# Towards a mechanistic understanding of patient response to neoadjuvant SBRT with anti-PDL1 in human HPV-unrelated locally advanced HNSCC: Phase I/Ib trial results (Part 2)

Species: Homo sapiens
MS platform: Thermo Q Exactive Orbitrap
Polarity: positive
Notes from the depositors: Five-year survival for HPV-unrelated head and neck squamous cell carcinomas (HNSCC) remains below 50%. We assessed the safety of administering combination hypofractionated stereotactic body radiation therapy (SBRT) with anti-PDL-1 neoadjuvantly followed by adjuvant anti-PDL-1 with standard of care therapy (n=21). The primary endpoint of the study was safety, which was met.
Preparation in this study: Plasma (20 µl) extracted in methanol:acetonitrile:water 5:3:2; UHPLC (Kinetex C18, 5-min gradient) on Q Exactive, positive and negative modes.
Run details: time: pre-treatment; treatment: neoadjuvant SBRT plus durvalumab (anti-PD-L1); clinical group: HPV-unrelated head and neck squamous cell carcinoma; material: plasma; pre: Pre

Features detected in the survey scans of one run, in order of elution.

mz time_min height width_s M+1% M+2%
810.600 2.65 1.2e5 27 49 -
780.551 2.65 1.0e5 28 56 -
808.582 2.65 7.9e4 28 - -
804.550 2.65 5.3e4 19 - -
139.988 2.65 5.0e4 78 - -
468.389 2.65 4.1e4 2 - -
704.577 2.65 3.8e4 24 32 -
424.363 2.65 2.8e4 3 - -
429.318 2.65 2.4e4 2 - -
731.605 2.65 2.2e4 24 50 12
834.599 2.65 2.0e4 25 60 -
811.665 2.65 1.8e4 20 54 -
104.107 2.65 1.7e4 2 - -
725.556 2.65 1.7e4 19 54 -
518.323 2.65 1.6e4 5 27 -
833.586 2.65 1.4e4 19 - -
794.605 2.65 1.4e4 4 55 -
813.618 2.65 1.0e4 14 - -
759.636 2.65 9.8e3 3 - -
184.073 2.65 9.7e3 24 - -
689.558 2.65 8.8e3 4 39 -
757.621 2.65 8.2e3 3 - -
352.321 2.65 7.9e3 2 - -
228.007 2.65 6.4e3 25 - -
754.536 2.65 6.1e3 3 38 -
837.618 2.65 6.0e3 4 - -
798.539 2.65 5.6e3 12 - -
796.075 2.65 5.5e3 12 - -
824.554 2.65 5.5e3 9 - -
746.604 2.65 5.3e3 6 - -
730.593 2.65 5.2e3 30 - -
194.117 2.65 4.9e3 3 - -
784.076 2.65 4.8e3 6 - -
797.588 2.65 4.4e3 13 - -
866.537 2.65 4.4e3 4 47 -
794.060 2.65 4.2e3 12 - -
697.525 2.65 4.0e3 20 - -
123.941 2.65 3.6e3 2 - -
820.582 2.65 3.6e3 19 - -
835.663 2.65 3.5e3 8 - -
788.670 2.65 3.3e3 19 - -
228.232 2.65 3.2e3 6 - -
256.299 2.65 3.1e3 3 - -
864.519 2.65 3.1e3 8 - -
366.373 2.65 3.1e3 6 - -
497.343 2.65 3.0e3 18 - -
236.998 2.65 2.9e3 10 - -
790.573 2.65 2.8e3 4 - -
333.334 2.65 2.3e3 17 - -
200.070 2.65 2.3e3 6 - -
144.942 2.65 2.2e3 3 - -
747.572 2.65 1.9e3 8 - -
775.603 2.65 1.9e3 5 - -
79.021 2.65 1.9e3 5 - -
729.561 2.65 1.5e3 4 - -
380.337 2.66 2.5e4 2 - -
132.531 2.66 2.0e4 38 - -
385.292 2.66 1.8e4 2 - -
363.310 2.66 1.0e4 2 - -
772.584 2.66 1.0e4 16 - -
840.522 2.66 4.7e3 6 - -
766.572 2.66 4.4e3 4 - -
770.602 2.66 4.4e3 3 - -
831.569 2.66 4.3e3 5 - -
833.649 2.66 3.5e3 33 - -
343.285 2.66 2.9e3 8 - -
182.018 2.66 2.5e3 6 - -
850.556 2.66 2.0e3 6 - -
218.978 2.66 1.7e3 6 - -
798.090 2.66 1.5e3 5 - -
341.266 2.67 4.2e4 2 - -
336.310 2.67 2.7e4 2 - -
319.284 2.67 1.7e4 2 - -
800.671 2.67 3.8e3 28 - -
797.528 2.67 3.0e3 5 - -
162.907 2.67 2.3e3 3 - -
718.572 2.67 1.7e3 7 - -
297.240 2.68 4.0e3 2 - -
112.519 2.68 3.4e3 9 - -
793.591 2.68 2.5e3 7 - -
167.998 2.68 1.2e3 6 - -
221.994 2.69 1.8e3 5 - -
809.082 2.70 2.5e3 3 - -
785.083 2.70 2.0e3 7 - -
130.050 2.70 1.9e3 32 - -
282.168 2.70 1.4e3 3 - -
84.057 2.71 1.3e4 12 - -
566.321 2.71 1.3e4 3 31 -
300.289 2.71 9.4e3 3 - -
268.263 2.71 3.2e3 3 - -
248.170 2.71 1.4e3 8 - -
568.339 2.71 9.1e4 3 30 6
544.339 2.71 5.6e4 4 30 -
590.321 2.71 2.0e4 3 39 -
675.543 2.71 1.9e4 6 - -
813.682 2.71 1.3e4 16 - -
836.614 2.71 1.1e4 16 - -
796.581 2.71 7.9e3 4 - -
796.617 2.71 6.7e3 7 - -
763.594 2.71 6.1e3 18 - -
